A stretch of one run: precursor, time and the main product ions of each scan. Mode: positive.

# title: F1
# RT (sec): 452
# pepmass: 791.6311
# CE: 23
m/z	INTENSITY
184.0732	10000
185.0769	851
607.5564	561
651.5340	1356

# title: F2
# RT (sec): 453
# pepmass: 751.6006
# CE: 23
m/z	INTENSITY
184.0732	10000
361.2736	1918
362.2770	2032
387.2894	786
388.2927	1117
390.2771	677
391.2798	583
751.6005	2382

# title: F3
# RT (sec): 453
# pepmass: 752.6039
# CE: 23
m/z	INTENSITY
184.0732	10000
185.0769	1122
361.2738	581
362.2771	905
363.2804	537
388.2922	425
611.5394	1282
752.6057	2325

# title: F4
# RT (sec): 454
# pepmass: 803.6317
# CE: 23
m/z	INTENSITY
184.0732	10000
185.0769	1156
619.5655	507

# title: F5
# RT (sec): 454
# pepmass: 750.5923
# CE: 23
m/z	INTENSITY
184.0732	10000
185.0768	1686
186.0777	511
203.1791	591
269.2258	464
361.2737	9502
362.2773	509
364.2611	1094
387.2893	4512
390.2766	3342
609.5123	652
609.5763	935
750.5919	2028

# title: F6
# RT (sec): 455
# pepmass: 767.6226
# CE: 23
m/z	INTENSITY
184.0732	10000
185.0769	1796
186.0777	1098
339.2894	696
627.5340	6929

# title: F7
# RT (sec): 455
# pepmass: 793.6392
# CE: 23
m/z	INTENSITY
184.0732	10000
185.0769	1667
186.0778	501
651.5330	483
652.5374	7451
653.5437	512
793.6453	1721

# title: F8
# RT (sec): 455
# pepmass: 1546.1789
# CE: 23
m/z	INTENSITY
184.0732	10000
760.5846	4670
761.5876	487
782.5671	419
786.5999	5034
787.6000	805
808.5808	412
1546.1781	3953

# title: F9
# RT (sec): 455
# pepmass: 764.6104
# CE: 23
m/z	INTENSITY
184.0731	10000
764.6075	939

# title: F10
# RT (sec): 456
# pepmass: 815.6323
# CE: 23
m/z	INTENSITY
184.0732	10000
630.5522	795
631.5650	455
674.5194	1117
772.4973	889
815.6299	2434

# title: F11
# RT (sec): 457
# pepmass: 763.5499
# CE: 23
m/z	INTENSITY
184.0732	10000
185.0769	2795
186.0777	1931
378.2768	671
379.2803	557
385.2736	2223
386.2771	2903

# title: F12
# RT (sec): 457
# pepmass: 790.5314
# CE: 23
m/z	INTENSITY
164.0083	1768
184.0732	10000
185.0769	1210
186.0778	835
605.5499	6504
627.5336	464
649.5161	4556
747.4933	3684
790.5351	5044

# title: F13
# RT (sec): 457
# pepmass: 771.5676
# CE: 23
m/z	INTENSITY
86.0964	581
146.9818	1180
184.0733	10000
566.5223	498
588.5043	1901
628.5377	467
629.5410	520
630.5444	2512
711.4933	501
712.4968	3828
771.5694	6748

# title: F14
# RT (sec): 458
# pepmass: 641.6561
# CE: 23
m/z	INTENSITY
74.0145	10000
162.0116	8020
168.0906	7846
246.0570	7804
544.3930	9331
599.4200	8152

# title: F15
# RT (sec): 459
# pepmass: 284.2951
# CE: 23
m/z	INTENSITY
284.2946	10000

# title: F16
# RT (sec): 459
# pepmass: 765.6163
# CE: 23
m/z	INTENSITY
184.0732	10000
765.6163	2344

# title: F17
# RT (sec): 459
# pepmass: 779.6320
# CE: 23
m/z	INTENSITY
184.0731	10000
779.6314	2771

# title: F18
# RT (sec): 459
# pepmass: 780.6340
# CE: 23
m/z	INTENSITY
184.0732	10000
185.0769	1185
639.5334	513
780.6353	2852

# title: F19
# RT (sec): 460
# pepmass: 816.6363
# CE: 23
m/z	INTENSITY
184.0732	10000
185.0770	1072
631.5651	2603
757.5135	1173
816.6458	2068

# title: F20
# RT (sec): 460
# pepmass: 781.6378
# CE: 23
m/z	INTENSITY
184.0732	10000
185.0769	2130
186.0776	962
723.4930	421
781.6377	3137

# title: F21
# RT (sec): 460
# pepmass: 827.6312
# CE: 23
m/z	INTENSITY
184.0733	10000
827.6289	2585

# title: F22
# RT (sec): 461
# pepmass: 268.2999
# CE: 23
m/z	INTENSITY
268.2997	10000

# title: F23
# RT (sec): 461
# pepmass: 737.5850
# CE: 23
m/z	INTENSITY
596.5653	10000

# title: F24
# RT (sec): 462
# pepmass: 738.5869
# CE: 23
m/z	INTENSITY
203.1793	442
361.2737	6851
378.2768	2297
596.5647	1102
597.5692	10000

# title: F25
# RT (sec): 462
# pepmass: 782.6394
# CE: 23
m/z	INTENSITY
146.9818	554
184.0732	10000
185.0770	2209
186.0776	1776
599.5002	1382
641.5497	1724
723.4927	2382
782.6410	2174

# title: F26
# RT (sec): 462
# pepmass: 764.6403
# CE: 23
m/z	INTENSITY
184.0732	3225
387.2894	229
500.3943	483
623.5386	607
764.6396	10000

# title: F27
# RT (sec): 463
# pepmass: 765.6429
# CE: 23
m/z	INTENSITY
184.0732	10000
765.6349	3628

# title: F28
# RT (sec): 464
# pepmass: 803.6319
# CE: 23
m/z	INTENSITY
184.0731	10000
803.6300	2527

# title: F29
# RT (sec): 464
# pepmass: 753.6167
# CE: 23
m/z	INTENSITY
184.0732	10000
753.6160	2454

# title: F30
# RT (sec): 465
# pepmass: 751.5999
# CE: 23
m/z	INTENSITY
184.0732	10000
185.0768	714
186.0775	497
751.5988	2194

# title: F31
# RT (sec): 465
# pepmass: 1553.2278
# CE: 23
m/z	INTENSITY
184.0732	10000
185.0769	539
774.5998	2773
775.6037	2622
779.6315	2959
780.6349	2461
796.5843	816
797.5852	532
801.6135	862

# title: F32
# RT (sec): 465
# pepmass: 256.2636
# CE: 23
m/z	INTENSITY
256.1862	77
256.2633	10000

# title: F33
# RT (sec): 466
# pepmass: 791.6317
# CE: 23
m/z	INTENSITY
184.0732	10000
606.5531	1140
791.6313	2296

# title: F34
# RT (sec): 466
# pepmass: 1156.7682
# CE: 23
m/z	INTENSITY
994.7244	58
1156.7684	10000

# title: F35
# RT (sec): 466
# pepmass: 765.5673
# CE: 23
m/z	INTENSITY
184.0732	10000
388.2925	425

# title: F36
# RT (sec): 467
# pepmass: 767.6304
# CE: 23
m/z	INTENSITY
184.0733	10000
185.0771	679
626.5602	762
767.6323	4229

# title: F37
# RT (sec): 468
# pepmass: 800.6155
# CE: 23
m/z	INTENSITY
184.0733	10000
800.6148	2637

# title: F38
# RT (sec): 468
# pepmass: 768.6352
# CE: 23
m/z	INTENSITY
184.0732	10000
185.0770	1093
627.5303	628
709.5164	868
768.6453	3354

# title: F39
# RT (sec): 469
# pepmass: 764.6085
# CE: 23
m/z	INTENSITY
184.0732	10000
185.0769	1337
186.0778	509
378.2766	642
387.2894	2883
500.3944	603
623.5892	421

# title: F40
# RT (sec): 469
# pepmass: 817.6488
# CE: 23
m/z	INTENSITY
184.0733	10000
632.5684	501
758.5146	1046
817.6593	1925

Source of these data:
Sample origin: Homo sapiens
MS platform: Thermo Orbitrap Exploris 240
Material: cultured fibroblast cells
Time: 24 hours post infection
Treatment: HCMV infection (TB40/E-GFP)
Strain: HFF-hTERT fibroblasts
Sample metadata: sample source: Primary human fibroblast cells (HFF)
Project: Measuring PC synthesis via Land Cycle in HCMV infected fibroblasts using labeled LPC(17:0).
